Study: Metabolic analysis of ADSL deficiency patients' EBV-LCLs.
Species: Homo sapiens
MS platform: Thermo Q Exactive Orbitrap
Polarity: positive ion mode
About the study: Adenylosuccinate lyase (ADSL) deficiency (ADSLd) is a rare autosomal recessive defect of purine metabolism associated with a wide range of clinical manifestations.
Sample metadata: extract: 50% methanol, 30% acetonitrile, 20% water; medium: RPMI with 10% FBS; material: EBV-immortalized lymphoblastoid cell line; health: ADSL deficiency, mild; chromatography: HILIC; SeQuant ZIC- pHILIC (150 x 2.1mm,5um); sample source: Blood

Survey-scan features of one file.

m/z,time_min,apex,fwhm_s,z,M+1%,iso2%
230.175,2.58,1.5e5,10,-,-,-
97.076,2.58,1.5e5,7,-,-,-
195.113,2.58,1.5e5,9,-,-,-
268.154,2.58,1.4e5,9,-,-,-
296.150,2.58,1.4e5,15,-,-,-
224.128,2.58,1.3e5,13,-,-,-
258.170,2.58,1.3e5,11,-,-,-
260.149,2.58,9.3e4,11,-,-,-
174.055,2.60,7.6e5,5,-,-,-
215.139,2.60,7.6e5,6,-,-,-
144.066,2.60,7.4e5,5,-,-,-
142.123,2.60,7.3e5,5,-,-,-
228.123,2.60,7.2e5,7,-,-,-
210.110,2.60,6.8e5,5,-,-,-
86.060,2.60,6.7e5,54,-,-,-
209.102,2.60,6.4e5,4,-,-,-
203.139,2.60,6.2e5,5,-,-,-
146.060,2.60,6.0e5,5,-,-,-
456.126,2.60,5.4e5,4,-,-,-
164.082,2.60,5.0e5,6,-,-,-
164.092,2.60,4.5e5,6,-,-,-
260.186,2.60,4.5e5,5,-,-,-
217.155,2.60,4.4e5,5,-,-,-
157.097,2.60,4.1e5,5,-,-,-
173.092,2.60,4.1e5,6,-,-,-
232.118,2.60,4.0e5,6,-,-,-
140.071,2.60,3.6e5,7,-,-,-
356.218,2.60,3.6e5,6,-,-,-
198.113,2.60,3.4e5,7,-,-,-
204.113,2.60,3.4e5,4,-,-,-
206.140,2.60,3.3e5,11,-,-,-
158.081,2.60,3.3e5,20,-,-,-
280.165,2.60,3.2e5,7,-,-,-
460.239,2.60,3.0e5,5,-,-,-
142.086,2.60,2.9e5,55,-,-,-
185.092,2.60,2.8e5,7,-,-,-
342.202,2.60,2.8e5,10,-,-,-
253.128,2.60,2.5e5,4,-,-,-
145.097,2.60,2.3e5,60,-,-,-
216.123,2.60,2.2e5,7,-,-,-
254.140,2.60,2.1e5,11,-,-,-
302.148,2.60,2.0e5,7,-,-,-
184.097,2.60,2.0e5,37,-,-,-
199.108,2.60,2.0e5,9,-,-,-
138.055,2.60,2.0e5,29,-,-,-
102.068,2.60,2.0e5,6,-,-,-
214.107,2.60,1.9e5,5,-,-,-
215.103,2.60,1.9e5,5,-,-,-
110.071,2.60,1.8e5,12,-,-,-
225.123,2.60,1.8e5,11,-,-,-
226.144,2.60,1.8e5,9,-,-,-
288.144,2.60,1.8e5,7,-,-,-
368.425,2.60,1.8e5,6,-,-,-
169.097,2.60,1.7e5,9,-,-,-
149.071,2.60,1.7e5,14,-,-,-
218.102,2.60,1.7e5,9,-,-,-
107.060,2.60,1.6e5,7,-,-,-
240.123,2.60,1.5e5,6,-,-,-
211.144,2.60,1.5e5,30,-,-,-
153.066,2.60,1.2e5,5,-,-,-
156.102,2.62,4.4e5,9,-,-,-
140.082,2.62,2.8e5,10,-,-,-
203.103,2.62,2.6e5,8,-,-,-
259.129,2.62,2.1e5,5,-,-,-
128.107,2.62,1.8e5,18,-,-,-
286.310,2.62,1.6e5,8,-,-,-
245.150,2.62,1.2e5,31,-,-,-
231.084,2.62,1.0e5,6,-,-,-
126.066,2.64,5.5e5,6,-,-,-
174.113,2.64,4.2e5,9,-,-,-
162.112,2.64,2.0e5,5,-,-,-
250.094,2.64,1.6e5,5,-,-,-
131.082,2.64,1.1e5,9,-,-,-
206.118,2.64,9.3e4,10,-,-,-
109.076,2.66,1.1e5,35,-,-,-
169.061,2.66,1.0e5,14,-,-,-
103.087,2.69,1.2e5,10,-,-,-
162.985,2.69,7.5e4,28,-,-,-
134.060,2.71,2.2e5,8,-,-,-
153.074,2.71,1.1e5,11,-,-,-
176.092,2.73,3.4e5,16,-,-,-
193.095,2.73,1.4e5,48,-,-,-
275.258,2.73,9.5e4,84,-,-,-
430.389,2.75,7.5e5,19,1,28,-
360.047,2.75,1.1e5,63,-,-,-
117.091,2.75,8.8e4,69,-,-,-
529.357,2.75,7.3e4,13,-,-,-
332.331,2.77,3.6e5,21,1,28,-
152.047,2.77,1.7e5,38,-,-,-
105.954,2.77,1.2e5,11,-,-,-
283.175,2.77,9.0e4,40,-,-,-
237.196,2.77,7.7e4,21,-,-,-
370.234,2.77,7.4e4,18,-,-,-
250.119,2.77,7.3e4,15,-,-,-
244.154,2.79,3.3e5,11,-,-,-
250.988,2.79,1.3e5,54,-,-,-
140.071,2.79,8.8e4,14,-,-,-
261.160,2.79,8.3e4,21,-,-,-
181.122,2.79,7.8e4,85,-,-,-
314.180,2.79,7.4e4,6,-,-,-
